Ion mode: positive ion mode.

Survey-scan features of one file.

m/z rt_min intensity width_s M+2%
119.084 7.59 6.4e3 3 -
149.095 7.59 6.4e3 3 -
629.547 7.59 5.7e3 6 -
720.554 7.59 5.2e3 7 -
667.492 7.59 4.9e3 2 -
616.466 7.59 4.4e3 4 -
205.192 7.59 4.4e3 3 -
218.157 7.59 4.3e3 3 -
782.847 7.59 3.8e4 3 -
669.416 7.59 1.6e4 6 10
725.830 7.59 1.1e4 3 -
417.200 7.59 7.2e3 4 -
261.130 7.59 7.0e3 15 -
829.545 7.59 6.4e3 3 -
791.560 7.59 6.1e3 4 -
858.592 7.59 6.0e3 4 -
831.566 7.59 4.6e3 3 -
759.571 7.60 3.4e4 37 -
502.325 7.60 3.1e4 3 -
794.593 7.60 1.7e4 6 -
876.570 7.60 7.2e3 4 42
772.608 7.60 6.3e3 30 -
824.532 7.60 5.7e3 3 -
536.467 7.60 5.2e3 2 -
850.552 7.60 2.5e4 4 10
732.553 7.60 2.1e4 36 -
703.844 7.60 1.1e4 5 -
735.582 7.60 5.4e3 2 -
793.542 7.60 5.2e3 3 -
689.556 7.60 4.7e3 11 -
763.603 7.61 5.8e3 36 -
282.281 7.61 3.6e4 4 -
425.285 7.62 1.1e4 3 -
544.375 7.63 1.4e4 5 -
510.354 7.63 7.8e3 3 -
229.139 7.63 5.7e3 7 -
123.091 7.64 5.1e3 26 -
261.133 7.65 6.2e3 2 -
217.104 7.65 5.4e3 3 -
174.127 7.65 4.8e3 3 -
387.182 7.65 2.7e4 3 33
369.209 7.65 1.8e4 2 -
385.179 7.66 5.6e3 3 -
247.170 7.66 4.9e3 2 -
443.215 7.67 5.6e3 3 -
552.400 7.67 5.1e3 3 -
343.287 7.67 2.2e4 21 -
760.864 7.67 2.0e4 8 -
506.359 7.67 1.4e4 3 -
574.384 7.67 9.0e3 3 -
720.572 7.67 4.6e3 3 -
169.026 7.68 2.8e4 5 -
565.312 7.68 2.4e4 8 -
789.621 7.68 1.8e4 17 -
621.438 7.68 1.1e4 70 -
793.547 7.68 1.1e4 4 -
518.324 7.68 1.0e4 3 -
546.487 7.68 9.8e3 4 -
259.242 7.68 9.0e3 3 -
744.593 7.68 8.6e3 10 -
450.291 7.68 6.8e3 18 -
606.553 7.68 4.8e3 8 -
610.418 7.68 4.3e3 3 -
728.564 7.68 3.3e4 4 -
319.196 7.68 3.0e4 3 -
830.563 7.68 2.3e4 3 -
184.073 7.68 2.3e4 50 -
742.531 7.68 2.0e4 4 -
741.532 7.68 1.9e4 4 -
361.234 7.68 1.7e4 50 -
161.131 7.68 1.5e4 3 -
189.164 7.68 1.5e4 3 -
485.201 7.68 1.4e4 3 -
783.070 7.68 1.3e4 3 -
147.116 7.68 1.2e4 3 -
193.158 7.68 1.2e4 3 -
149.132 7.68 1.2e4 3 -
163.148 7.68 1.1e4 3 -
577.519 7.68 1.1e4 6 -
112.999 7.68 1.1e4 6 -
133.100 7.68 1.1e4 3 -
639.389 7.68 1.0e4 4 51
543.480 7.68 9.6e3 3 -
740.550 7.68 9.2e3 4 -
808.872 7.68 8.1e3 3 -
135.117 7.68 7.8e3 3 -
105.070 7.68 7.5e3 3 -
360.220 7.68 6.7e3 4 -
750.533 7.68 6.2e3 4 -
303.216 7.68 6.2e3 3 -
813.682 7.68 6.1e3 11 -
109.100 7.68 5.8e3 4 -
181.159 7.68 5.5e3 3 -
599.501 7.68 5.3e3 5 -
95.085 7.68 4.9e3 3 -
445.332 7.68 4.6e3 19 -
764.541 7.68 4.6e3 4 -
325.211 7.69 3.8e4 4 -
828.550 7.69 3.8e4 3 -
319.192 7.69 3.0e4 4 -
734.567 7.69 2.9e4 45 -
766.574 7.69 2.8e4 3 -
794.582 7.69 2.6e4 3 -
790.559 7.69 2.5e4 4 29
723.494 7.69 2.4e4 3 -
778.535 7.69 2.0e4 3 -
537.214 7.69 2.0e4 3 -
175.148 7.69 1.9e4 3 -
752.520 7.69 1.9e4 4 -
769.573 7.69 1.8e4 4 -
706.588 7.69 1.6e4 39 -
796.593 7.69 1.5e4 3 -
746.592 7.69 1.4e4 38 -
463.214 7.69 1.4e4 4 -
818.593 7.69 1.4e4 3 -
707.374 7.69 1.2e4 3 -
207.174 7.69 1.1e4 3 -
343.788 7.69 1.1e4 32 -
179.142 7.69 1.0e4 3 -
546.352 7.69 1.0e4 3 -
469.453 7.69 9.9e3 3 -
824.549 7.69 9.8e3 5 -
221.227 7.69 9.6e3 2 -
344.241 7.69 9.2e3 4 -
858.593 7.69 9.0e3 3 -
536.372 7.69 8.0e3 3 -
711.538 7.69 8.0e3 3 -
341.160 7.69 7.9e3 4 -
119.085 7.69 7.8e3 3 -
447.465 7.69 6.9e3 3 -
165.126 7.69 6.6e3 3 -
91.054 7.69 6.4e3 3 -
406.264 7.69 6.2e3 33 -
730.523 7.69 6.1e3 4 -
121.101 7.69 6.1e3 3 -
461.192 7.69 5.6e3 3 -
395.351 7.69 5.5e3 2 -
797.623 7.69 5.5e3 4 -
749.516 7.69 5.0e3 4 -
123.117 7.69 5.0e3 2 -
558.354 7.69 4.7e3 2 -
802.513 7.69 4.7e3 3 -
594.491 7.69 4.5e3 3 -
167.142 7.69 4.4e3 3 -
542.488 7.69 4.4e3 3 -
816.581 7.69 2.7e4 4 -
335.165 7.69 2.6e4 4 -
666.481 7.69 2.2e4 4 17
537.219 7.69 1.9e4 3 -
836.609 7.69 1.6e4 4 -
437.197 7.69 1.2e4 5 -
393.197 7.69 1.1e4 3 -
645.297 7.69 1.0e4 18 -
740.558 7.69 8.8e3 4 -
616.467 7.69 7.0e3 3 -
854.559 7.69 7.0e3 4 -
822.524 7.69 5.0e3 5 -
709.492 7.69 4.4e3 72 -
876.568 7.70 1.2e4 4 -
848.543 7.70 1.0e4 4 -
247.241 7.70 9.8e3 4 -
774.608 7.70 5.2e3 33 -
626.395 7.71 6.1e3 19 -
379.280 7.71 4.6e3 3 -
357.298 7.71 2.7e4 3 -
624.318 7.71 1.4e4 15 -
429.300 7.72 6.7e3 3 -
537.339 7.72 2.8e4 18 -
494.317 7.72 8.5e3 26 -
450.292 7.72 6.8e3 16 -
353.266 7.73 1.6e4 3 -
713.442 7.73 5.2e3 19 -
415.235 7.73 1.0e4 3 -
185.115 7.73 8.8e3 26 -
350.259 7.73 5.0e3 3 -
205.633 7.73 4.4e3 3 -
354.281 7.74 6.8e3 7 -
239.237 7.74 5.3e3 3 -
236.073 7.76 4.4e3 3 -
882.490 7.77 4.4e3 11 -
533.344 7.78 1.7e4 3 -
369.337 7.78 1.2e4 4 -
554.318 7.78 1.2e4 4 -
510.586 7.78 4.9e3 2 -
492.344 7.79 1.8e4 4 -
210.127 7.79 1.2e4 3 -
166.104 7.79 4.5e3 8 -
752.528 7.80 5.8e3 3 -
796.620 7.80 5.1e3 8 -
256.263 7.80 4.7e3 3 -
512.499 7.80 2.2e4 3 7
104.106 7.80 8.3e3 7 -
513.501 7.80 7.3e3 4 -
538.481 7.80 5.7e3 4 -
882.493 7.80 4.6e3 3 -
115.964 7.81 5.2e3 22 -
554.418 7.81 4.5e3 4 -
375.227 7.81 2.9e4 3 -
387.182 7.81 9.5e3 3 -
197.173 7.82 2.2e4 93 -
441.252 7.82 1.0e4 2 -
624.319 7.82 7.6e3 11 -
247.241 7.82 2.5e4 3 -
376.274 7.82 7.6e3 1 -
580.334 7.83 7.5e3 4 -
537.354 7.83 3.6e4 4 -
518.360 7.83 7.4e3 4 -
395.350 7.83 5.9e3 4 -
271.242 7.84 6.0e3 2 -
600.400 7.85 3.0e4 3 7
289.254 7.85 1.8e4 3 -
345.211 7.85 9.0e3 3 -
199.187 7.85 8.9e3 78 -
351.225 7.85 2.3e4 3 -
769.581 7.85 5.6e3 10 -
371.101 7.87 1.7e4 3 23
355.067 7.87 1.6e4 3 -
559.130 7.87 2.3e4 3 32
91.505 7.87 1.5e4 24 -
728.579 7.87 8.9e3 3 -
196.314 7.87 5.8e3 25 -
539.347 7.87 5.3e3 3 -
90.507 7.88 3.9e4 23 -
99.512 7.89 1.1e4 24 -
229.139 7.89 7.5e3 9 -
165.990 7.90 9.9e3 32 -
111.020 7.90 4.9e3 27 -
488.358 7.90 3.1e4 71 -
893.555 7.90 5.6e3 35 -
280.095 7.90 4.4e3 15 -
98.961 7.91 1.6e4 25 -
665.464 7.91 7.3e3 79 -
141.984 7.91 3.2e4 25 -
867.540 7.91 2.1e4 31 11
444.331 7.91 1.7e4 80 -
577.413 7.91 1.3e4 52 -
261.130 7.91 7.1e3 24 -
100.956 7.91 6.3e3 25 -
489.361 7.92 7.9e3 38 -
217.104 7.92 7.4e3 27 -
620.436 7.92 3.7e4 76 -
537.348 7.92 2.0e4 2 -
184.985 7.92 1.4e4 23 -
186.981 7.92 5.6e3 23 -
143.959 7.93 8.6e3 23 -
559.368 7.93 4.4e3 5 -
142.988 7.93 5.4e3 23 -
100.510 7.93 4.6e3 23 -
328.319 7.94 8.1e3 3 -
428.333 7.94 6.2e3 12 -
472.363 7.94 5.6e3 11 -
140.996 7.94 1.3e4 26 -
562.386 7.95 6.5e3 3 -
604.435 7.96 7.5e3 5 -
626.402 7.96 6.2e3 6 -
322.346 7.97 2.0e4 4 -
494.763 7.98 2.8e4 3 -
516.575 7.98 2.0e4 3 -
494.881 7.98 9.8e3 2 -
340.355 7.98 6.4e3 3 -
825.480 7.98 6.3e3 29 -
667.561 7.98 6.1e3 3 -
476.347 7.98 4.5e3 3 -
536.403 7.98 2.2e4 3 -
558.386 7.98 7.6e3 3 -
882.484 7.98 6.2e3 5 -
733.556 7.99 4.4e3 22 -
125.986 8.01 2.7e4 1 -
284.296 8.01 2.0e4 2 -
332.331 8.01 1.4e4 2 -
256.263 8.01 7.9e3 2 -
389.198 8.01 2.4e4 3 -
377.243 8.01 2.4e4 3 -
518.352 8.01 1.9e4 6 -
562.418 8.01 1.3e4 4 -
520.611 8.01 1.1e4 2 -
391.194 8.01 9.3e3 2 -
387.197 8.01 6.1e3 3 -
627.531 8.01 4.6e3 16 -
564.340 8.02 1.3e4 3 -
735.582 8.02 8.6e3 36 -
497.375 8.02 8.4e3 6 -
816.577 8.02 6.2e3 2 -
584.399 8.02 4.5e3 3 -
796.621 8.02 5.4e3 7 -
766.569 8.03 6.6e3 10 -
422.299 8.03 4.5e3 5 -
489.361 8.03 7.6e3 33 -
354.285 8.03 6.8e3 18 -
882.491 8.03 5.5e3 13 -
540.533 8.04 2.2e4 3 -
560.408 8.04 1.5e4 4 -
748.524 8.04 6.6e3 38 -
538.424 8.04 2.7e4 3 -
236.073 8.06 5.9e3 5 -
564.440 8.08 1.4e4 4 -
560.404 8.08 1.6e4 10 -
354.192 8.08 7.7e3 1 -
104.106 8.08 5.7e3 6 -
395.220 8.09 3.4e4 3 35
586.419 8.09 1.7e4 6 -
407.256 8.09 1.4e4 9 -
112.999 8.09 8.0e3 14 -
169.026 8.09 1.8e4 12 -
796.599 8.09 6.5e3 3 -
393.219 8.09 5.6e3 4 -
522.381 8.10 5.2e3 5 -
538.338 8.13 1.2e4 4 -
564.344 8.13 6.0e3 2 -
581.366 8.13 3.6e4 11 6
799.542 8.13 9.6e3 19 -
341.180 8.13 5.3e3 5 -
590.355 8.13 4.9e3 3 -
611.421 8.13 4.5e3 3 -
580.218 8.13 4.3e3 10 -
563.233 8.14 2.6e4 6 -
610.418 8.14 1.6e4 3 -
247.241 8.14 1.0e4 4 -
848.543 8.14 9.9e3 7 -
584.405 8.14 8.7e3 3 -
266.254 8.14 8.4e3 4 -
770.499 8.14 8.2e3 14 -
489.236 8.14 7.3e3 12 -
743.531 8.14 7.2e3 5 -
588.436 8.14 7.0e3 4 -
327.224 8.14 5.8e3 5 -
670.421 8.14 5.3e3 14 -
721.471 8.14 5.2e3 3 -
802.536 8.14 4.8e3 2 -
822.528 8.14 4.7e3 7 -
631.219 8.14 4.4e3 7 -
766.572 8.14 3.7e4 3 -
816.584 8.14 3.7e4 3 46
461.264 8.14 3.6e4 7 -
783.074 8.14 3.5e4 3 -
790.561 8.14 3.4e4 3 -
495.473 8.14 2.9e4 3 -
794.583 8.14 2.7e4 4 58
701.558 8.14 2.6e4 13 -
742.533 8.14 2.5e4 4 -
473.487 8.14 2.2e4 6 -
808.871 8.14 2.2e4 3 -
380.208 8.14 1.9e4 5 39
511.219 8.14 1.8e4 3 -
783.212 8.14 1.6e4 3 -
836.611 8.14 1.5e4 6 -
876.567 8.14 1.3e4 6 -
421.269 8.14 9.8e3 13 -
729.580 8.14 9.4e3 4 -
793.551 8.14 9.3e3 3 -
780.832 8.14 9.3e3 3 -
792.582 8.14 8.7e3 3 -
854.558 8.14 8.4e3 3 -
749.515 8.14 8.4e3 3 -
856.576 8.14 7.4e3 3 -
437.196 8.14 7.3e3 5 -
713.444 8.14 6.2e3 19 -
726.045 8.14 6.1e3 3 -
814.569 8.14 5.9e3 3 -
772.521 8.14 5.8e3 8 -
463.214 8.14 5.5e3 4 -
518.324 8.14 5.2e3 2 -
337.104 8.14 5.2e3 9 -
577.519 8.14 5.0e3 21 -
668.499 8.14 4.7e3 3 -
859.611 8.14 4.6e3 3 -
405.261 8.15 3.5e4 65 -
798.540 8.15 3.5e4 7 -
752.520 8.15 2.7e4 3 -
625.392 8.15 2.6e4 10 9
666.482 8.15 2.3e4 4 -
413.266 8.15 2.0e4 12 -
681.574 8.15 1.7e4 3 -
740.554 8.15 1.3e4 3 -
858.595 8.15 1.2e4 3 -
824.551 8.15 1.1e4 8 -
378.208 8.15 7.9e3 5 -
363.285 8.15 6.1e3 3 -
764.544 8.15 5.7e3 3 -
349.183 8.15 4.5e3 41 -
359.239 8.15 7.3e3 45 -
509.265 8.15 6.3e3 4 -
524.369 8.15 5.0e3 5 -
651.563 8.16 1.2e4 3 -
301.075 8.16 1.0e4 13 -
220.023 8.17 4.4e3 11 -
612.435 8.18 9.6e3 3 -
719.628 8.18 7.1e3 4 -
220.026 8.19 4.5e3 5 -
365.302 8.20 9.8e3 3 -
590.452 8.20 8.2e3 5 14
236.073 8.20 6.4e3 3 -
310.309 8.21 3.1e4 11 -
351.287 8.22 1.7e4 3 -
350.281 8.22 6.5e3 3 -
284.295 8.22 3.8e4 3 -
383.204 8.22 1.2e4 22 -
451.317 8.23 2.8e4 3 4
194.153 8.23 1.7e4 116 -
494.565 8.23 9.2e3 3 -
